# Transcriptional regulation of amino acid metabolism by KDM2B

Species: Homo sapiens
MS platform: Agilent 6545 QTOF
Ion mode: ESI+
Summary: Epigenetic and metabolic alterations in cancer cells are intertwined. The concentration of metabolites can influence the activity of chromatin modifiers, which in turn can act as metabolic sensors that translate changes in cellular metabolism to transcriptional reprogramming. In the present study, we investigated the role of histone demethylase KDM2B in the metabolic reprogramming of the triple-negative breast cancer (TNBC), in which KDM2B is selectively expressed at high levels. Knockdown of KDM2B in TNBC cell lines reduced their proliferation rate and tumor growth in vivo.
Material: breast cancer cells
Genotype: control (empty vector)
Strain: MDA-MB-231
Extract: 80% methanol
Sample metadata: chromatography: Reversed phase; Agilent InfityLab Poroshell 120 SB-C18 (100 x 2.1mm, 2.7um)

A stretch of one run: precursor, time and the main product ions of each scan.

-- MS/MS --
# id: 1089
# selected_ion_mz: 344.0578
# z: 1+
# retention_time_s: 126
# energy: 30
Product m/z	rel. int.
124.038	6
152.033	62
169.010	4
170.042	100
197.005	5
215.016	88
216.021	3
226.976	3
238.974	4
240.046	3
244.986	2
256.985	2
284.039	6
344.058	74

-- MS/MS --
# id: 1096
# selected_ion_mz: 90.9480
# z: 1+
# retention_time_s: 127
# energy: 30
Product m/z	rel. int.
55.055	10
55.935	11
60.045	21
70.030	45
72.082	100
72.938	67
90.948	48

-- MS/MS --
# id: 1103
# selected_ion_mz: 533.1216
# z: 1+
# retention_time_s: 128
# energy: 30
Product m/z	rel. int.
70.015	13
152.033	16
170.042	50
215.016	23
219.909	3
333.752	3
344.058	100
345.065	4

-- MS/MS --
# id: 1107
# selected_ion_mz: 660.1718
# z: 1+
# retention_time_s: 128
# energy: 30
Product m/z	rel. int.
56.038	3
84.045	26
130.050	21
136.061	7
174.040	12
212.056	14
222.040	6
240.049	49
258.059	100
276.069	98
277.077	8
286.056	71
304.067	63
305.071	7
322.080	42
323.079	6
438.519	4
540.942	5
541.587	4

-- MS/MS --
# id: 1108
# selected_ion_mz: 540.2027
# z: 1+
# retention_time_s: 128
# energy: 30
Product m/z	rel. int.
86.097	100
219.135	42
220.138	3

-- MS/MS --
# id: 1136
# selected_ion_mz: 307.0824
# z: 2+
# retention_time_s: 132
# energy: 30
Product m/z	rel. int.
76.040	23
84.045	83
85.048	4
102.055	7
130.050	100
131.054	9
140.017	7
142.050	6
144.012	3
145.061	3
148.060	14
149.065	10
162.022	22
177.033	27
179.049	32
199.071	5
209.006	6
211.021	8
231.044	35
233.060	10
235.022	17
243.044	11
245.059	3
257.075	8
265.031	3
267.056	4
291.068	4
355.072	14

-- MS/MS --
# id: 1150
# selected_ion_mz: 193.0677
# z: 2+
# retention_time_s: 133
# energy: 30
Product m/z	rel. int.
56.050	50
61.011	3
88.022	20
89.941	3
97.029	2
107.951	3
115.021	2
118.943	3
134.027	3
136.063	100
137.066	4
161.027	3
164.985	4
170.065	96
170.567	16
171.063	2
236.078	4
284.080	22
285.086	2

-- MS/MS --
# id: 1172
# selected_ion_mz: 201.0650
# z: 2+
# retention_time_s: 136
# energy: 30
Product m/z	rel. int.
56.050	30
57.071	5
58.066	4
69.071	3
71.147	4
74.025	28
83.086	3
84.046	3
95.086	5
102.055	11
109.101	5
114.055	8
123.117	3
130.050	3
136.063	100
137.065	5
147.116	3
153.958	5
155.974	7
156.983	3
159.945	3
165.055	4
177.957	8
182.083	4
183.176	4
192.552	19
300.074	12
310.100	4

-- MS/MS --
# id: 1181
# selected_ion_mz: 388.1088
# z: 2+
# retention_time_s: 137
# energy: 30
Product m/z	rel. int.
69.034	14
74.007	30
76.040	28
81.034	8
84.045	46
85.029	9
97.029	9
127.039	23
130.050	100
134.027	7
136.062	29
140.017	7
177.033	41
208.060	17
211.020	6
231.044	31
235.019	8
238.073	10
243.044	21
245.058	8
257.079	8
299.277	8
308.571	7
355.071	23
386.102	24
421.081	8
434.122	14
452.137	6

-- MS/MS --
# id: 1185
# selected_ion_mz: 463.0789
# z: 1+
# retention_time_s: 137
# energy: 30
Product m/z	rel. int.
55.935	8
72.938	5
136.076	21
182.083	8
192.011	14
208.006	12
235.999	6
238.017	32
248.025	4
254.011	100
255.016	8
264.982	7
266.036	8
282.006	31
283.011	4
309.015	4
310.022	10
311.029	6
342.015	9
353.062	4
354.040	4
355.072	4
371.071	34
372.055	10
399.062	38
400.054	6
417.078	62
418.073	7

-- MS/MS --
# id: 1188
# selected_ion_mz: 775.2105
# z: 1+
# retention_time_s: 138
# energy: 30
Product m/z	rel. int.
97.029	5
130.049	27
136.040	6
149.037	5
164.071	13
176.072	3
177.033	100
194.082	13
209.006	4
211.021	7
213.088	6
226.070	11
231.045	51
235.022	17
238.072	30
243.044	25
245.058	14
256.081	18
265.031	4
271.019	8
274.093	11
288.068	12
306.074	8
346.052	3
355.072	28
409.083	5
421.081	25
475.096	9

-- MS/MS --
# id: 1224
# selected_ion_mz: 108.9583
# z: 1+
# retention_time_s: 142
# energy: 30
Product m/z	rel. int.
53.039	28
67.055	100
77.956	18
80.050	100
81.071	87
82.966	19
90.904	26

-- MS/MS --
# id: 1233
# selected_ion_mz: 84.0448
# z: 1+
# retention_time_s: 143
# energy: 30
Product m/z	rel. int.
53.003	1
55.055	3
56.050	22
57.034	1
67.055	1
84.045	100

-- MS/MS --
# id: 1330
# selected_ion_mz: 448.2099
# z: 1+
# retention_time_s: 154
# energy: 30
Product m/z	rel. int.
86.097	13
158.026	3
188.036	2
204.032	3
226.112	6
227.115	2
258.103	3
271.112	17
289.122	24
290.123	2
299.105	18
317.115	100
318.119	12

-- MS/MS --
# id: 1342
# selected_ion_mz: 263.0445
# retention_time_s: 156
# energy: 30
Product m/z	rel. int.
72.938	2
86.097	100
132.102	87
158.027	5
173.948	8
176.037	3

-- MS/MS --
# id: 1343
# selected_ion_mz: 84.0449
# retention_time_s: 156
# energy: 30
Product m/z	rel. int.
55.055	3
56.050	20
73.007	1
84.045	100

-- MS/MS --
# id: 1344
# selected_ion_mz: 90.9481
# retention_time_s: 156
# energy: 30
Product m/z	rel. int.
65.040	12
72.082	100
72.938	88
76.062	11
90.948	44

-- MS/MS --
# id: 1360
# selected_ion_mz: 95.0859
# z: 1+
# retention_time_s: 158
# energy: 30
Product m/z	rel. int.
54.032	7
55.055	16
65.040	10
67.055	79
93.071	11
95.086	100

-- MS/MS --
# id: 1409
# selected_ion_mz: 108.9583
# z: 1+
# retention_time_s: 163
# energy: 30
Product m/z	rel. int.
53.039	18
62.012	11
67.055	100
70.951	13
80.051	72
81.071	46

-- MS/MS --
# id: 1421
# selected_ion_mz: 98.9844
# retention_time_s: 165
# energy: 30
Product m/z	rel. int.
55.055	1
57.035	1
70.066	2
71.050	7
81.071	3
83.014	1
98.985	100

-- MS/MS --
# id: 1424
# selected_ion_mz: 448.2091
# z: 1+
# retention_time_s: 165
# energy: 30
Product m/z	rel. int.
86.097	13
132.102	2
158.027	3
188.036	3
204.033	4
212.036	2
226.112	7
227.115	2
255.116	2
258.103	3
271.112	10
289.122	23
290.124	3
299.105	18
317.115	100
318.119	10

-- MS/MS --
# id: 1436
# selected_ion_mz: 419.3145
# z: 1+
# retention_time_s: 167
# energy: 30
Product m/z	rel. int.
57.071	44
71.086	100
72.090	4
85.102	53
86.097	5
132.102	3
149.023	83
150.027	4
167.033	3

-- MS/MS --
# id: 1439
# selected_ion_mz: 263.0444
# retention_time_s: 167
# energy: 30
Product m/z	rel. int.
55.935	2
71.930	3
86.097	100
89.941	2
101.964	2
132.102	99
158.027	6
176.036	6
232.027	4

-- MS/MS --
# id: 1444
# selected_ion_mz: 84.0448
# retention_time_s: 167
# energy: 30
Product m/z	rel. int.
55.055	3
56.050	23
57.035	1
71.953	1
78.035	1
84.046	100

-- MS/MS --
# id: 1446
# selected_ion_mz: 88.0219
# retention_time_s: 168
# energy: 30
Product m/z	rel. int.
56.050	4
60.045	2
69.071	4
70.066	100
72.999	10

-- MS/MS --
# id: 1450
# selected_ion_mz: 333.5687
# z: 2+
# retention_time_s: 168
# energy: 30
Product m/z	rel. int.
57.071	4
70.426	4
71.086	4
86.097	5
97.029	15
98.985	2
108.045	3
117.074	3
125.071	10
132.102	5
136.062	100
137.065	5
178.072	4
203.082	5
204.066	4
216.028	7
221.093	5
232.084	11
301.057	6
302.041	28
303.044	2
305.167	3
320.055	31
330.058	5
338.066	7
348.069	9
400.016	3
418.024	2

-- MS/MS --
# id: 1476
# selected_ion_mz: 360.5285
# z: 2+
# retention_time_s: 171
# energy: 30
Product m/z	rel. int.
71.086	4
85.102	4
97.029	16
97.481	3
133.060	3
136.062	100
137.046	4
138.931	3
167.082	9
195.078	8
201.123	10
203.082	8
228.941	4
287.957	15
299.724	4
301.057	17
302.040	40
319.069	10
352.020	7
372.989	17
399.993	5
401.989	75
402.992	8
420.001	6
470.970	10
488.977	7
512.004	3
622.828	4

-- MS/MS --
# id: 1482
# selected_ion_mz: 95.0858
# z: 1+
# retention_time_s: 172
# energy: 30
Product m/z	rel. int.
61.890	8
67.055	71
95.087	100

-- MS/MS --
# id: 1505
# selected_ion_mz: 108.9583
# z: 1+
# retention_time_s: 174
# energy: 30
Product m/z	rel. int.
67.055	100
80.050	47
81.071	48
93.057	16

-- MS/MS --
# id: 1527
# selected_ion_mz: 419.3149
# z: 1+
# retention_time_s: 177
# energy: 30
Product m/z	rel. int.
57.071	47
71.086	100
72.090	2
85.102	53
149.023	92
150.027	3
167.033	3

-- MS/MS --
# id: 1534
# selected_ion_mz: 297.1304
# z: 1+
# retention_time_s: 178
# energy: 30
Product m/z	rel. int.
57.071	5
76.022	14
81.071	4
83.086	4
130.031	7
148.043	100
149.048	6
150.040	3
176.038	63
179.049	3
186.237	3
202.868	4
208.883	13
218.868	6
226.894	15
232.145	6
233.060	9
236.878	18
242.768	3
246.862	7
254.888	26
264.871	31
265.876	5
268.891	5
278.148	7
282.883	16

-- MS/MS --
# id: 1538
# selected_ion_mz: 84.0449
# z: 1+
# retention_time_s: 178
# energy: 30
Product m/z	rel. int.
55.055	3
56.050	22
56.966	1
71.953	1
84.045	100

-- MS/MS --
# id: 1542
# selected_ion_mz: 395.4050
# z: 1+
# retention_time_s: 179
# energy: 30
Product m/z	rel. int.
57.071	72
59.032	24
61.012	25
71.086	100
75.027	47
77.006	21
79.022	16
80.035	21
85.102	68
93.037	35
97.047	23
117.074	58
259.045	39
296.948	19
321.198	22
340.819	66
350.802	39
354.837	29
363.809	28
368.816	55
381.820	75

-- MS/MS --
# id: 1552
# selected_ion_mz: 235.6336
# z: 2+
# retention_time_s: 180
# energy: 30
Product m/z	rel. int.
50.109	4
52.773	4
57.071	15
58.066	5
68.420	4
68.604	5
70.066	100
71.371	6
84.081	7
99.033	4
116.072	18
129.103	40
159.066	8
179.106	22
190.123	33
199.106	6
217.191	4
219.049	7
227.102	7
235.635	11
240.135	33
338.167	4
373.208	5
397.810	3

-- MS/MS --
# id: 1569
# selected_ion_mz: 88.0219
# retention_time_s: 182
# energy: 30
Product m/z	rel. int.
56.051	5
60.046	2
68.050	3
69.071	4
70.066	100
71.014	2
72.999	7

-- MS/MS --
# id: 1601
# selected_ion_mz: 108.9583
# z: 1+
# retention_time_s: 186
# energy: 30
Product m/z	rel. int.
53.040	16
67.055	100
70.105	38
80.050	48
81.071	45
90.905	18
96.054	12

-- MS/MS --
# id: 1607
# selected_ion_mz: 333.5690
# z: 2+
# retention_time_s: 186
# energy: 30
Product m/z	rel. int.
57.071	5
70.646	12
71.086	6
73.863	3
75.027	4
85.102	7
97.029	18
97.734	3
98.985	4
108.045	8
111.856	4
117.074	4
125.072	6
136.062	100
136.458	4
158.616	4
216.029	17
232.084	15
302.041	38
307.347	4
320.055	36
325.054	10
330.064	8
338.066	27
339.071	5
348.070	11
486.017	3
607.135	4

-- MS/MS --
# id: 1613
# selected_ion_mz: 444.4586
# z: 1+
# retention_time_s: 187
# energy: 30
Product m/z	rel. int.
57.071	21
62.991	10
71.086	12
73.994	6
75.027	8
85.103	16
93.038	11
95.017	10
96.996	9
99.063	7
117.074	16
131.090	12
135.083	10
152.057	100
154.982	6
175.116	12
274.027	7
275.709	8
301.295	20
357.354	19

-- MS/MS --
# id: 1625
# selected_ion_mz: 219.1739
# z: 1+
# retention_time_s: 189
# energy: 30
Product m/z	rel. int.
53.039	3
57.071	3
71.980	3
116.051	3
137.107	7
141.001	13
175.123	6
176.143	5
201.036	2
202.035	4
203.142	4
219.173	100

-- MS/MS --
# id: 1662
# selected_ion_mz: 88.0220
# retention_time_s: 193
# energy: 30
Product m/z	rel. int.
56.051	4
69.071	4
70.066	100
72.999	7

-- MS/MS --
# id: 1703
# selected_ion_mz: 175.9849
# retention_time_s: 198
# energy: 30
Product m/z	rel. int.
72.938	2
74.938	3
86.006	3
88.022	100
89.025	3
94.066	2
98.960	2
113.964	4
114.957	23
115.964	15
116.972	9
117.980	19
130.033	91
131.036	6
132.967	10
133.975	3
134.097	3
143.959	4
149.023	3
161.010	3
161.969	8

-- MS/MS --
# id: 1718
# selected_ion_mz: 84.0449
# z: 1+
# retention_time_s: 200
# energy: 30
Product m/z	rel. int.
53.003	1
53.990	1
55.055	3
56.050	20
56.966	1
71.014	2
71.953	1
78.974	1
84.045	100

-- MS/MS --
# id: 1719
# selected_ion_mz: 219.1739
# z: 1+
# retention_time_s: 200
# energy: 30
Product m/z	rel. int.
53.039	4
57.071	2
58.066	2
67.990	2
84.886	2
95.049	3
116.953	2
135.945	2
137.107	6
141.001	20
165.992	2
175.123	7
176.143	5
203.142	4
219.172	100

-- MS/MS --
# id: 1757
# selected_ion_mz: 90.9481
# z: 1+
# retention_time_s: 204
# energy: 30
Product m/z	rel. int.
55.055	9
55.935	12
60.045	14
65.040	12
72.082	100
72.938	70
90.948	31

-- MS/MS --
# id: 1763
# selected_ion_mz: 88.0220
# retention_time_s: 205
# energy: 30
Product m/z	rel. int.
56.050	4
60.045	2
69.071	4
70.066	100
72.999	7

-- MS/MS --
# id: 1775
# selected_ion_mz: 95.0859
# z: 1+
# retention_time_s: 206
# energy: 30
Product m/z	rel. int.
55.055	22
58.937	9
67.055	88
68.050	15
93.071	16
95.086	100

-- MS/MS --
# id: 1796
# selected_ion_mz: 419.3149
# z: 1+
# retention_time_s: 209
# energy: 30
Product m/z	rel. int.
57.071	40
71.086	100
85.102	50
149.023	83
150.027	4

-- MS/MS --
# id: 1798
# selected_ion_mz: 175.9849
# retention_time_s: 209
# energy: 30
Product m/z	rel. int.
69.071	2
72.938	3
74.938	3
76.022	19
86.006	3
87.045	2
88.022	100
89.025	2
90.018	2
98.960	3
113.964	2
114.957	26
115.964	16
116.973	11
117.980	20
130.033	96
131.036	6
132.967	10
133.975	3
134.097	3
143.959	4
148.043	6
149.023	3
161.011	2
161.970	6

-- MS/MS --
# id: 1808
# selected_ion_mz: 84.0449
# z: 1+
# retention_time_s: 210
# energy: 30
Product m/z	rel. int.
55.055	4
56.050	20
56.966	1
71.953	1
84.045	100

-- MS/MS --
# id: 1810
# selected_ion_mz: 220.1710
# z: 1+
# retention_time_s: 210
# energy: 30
Product m/z	rel. int.
57.071	44
58.066	35
69.071	39
72.081	31
89.072	35
97.065	48
129.033	33
131.850	33
141.001	52
161.097	97
176.143	81
189.043	100
203.142	69
206.893	77
207.054	60
210.942	31

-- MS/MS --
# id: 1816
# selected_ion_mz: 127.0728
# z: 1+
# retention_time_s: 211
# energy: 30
Product m/z	rel. int.
55.055	6
57.071	7
69.071	8
81.071	21
82.066	14
83.086	10
83.961	6
85.051	9
100.076	7
109.029	18
113.964	9
127.073	100
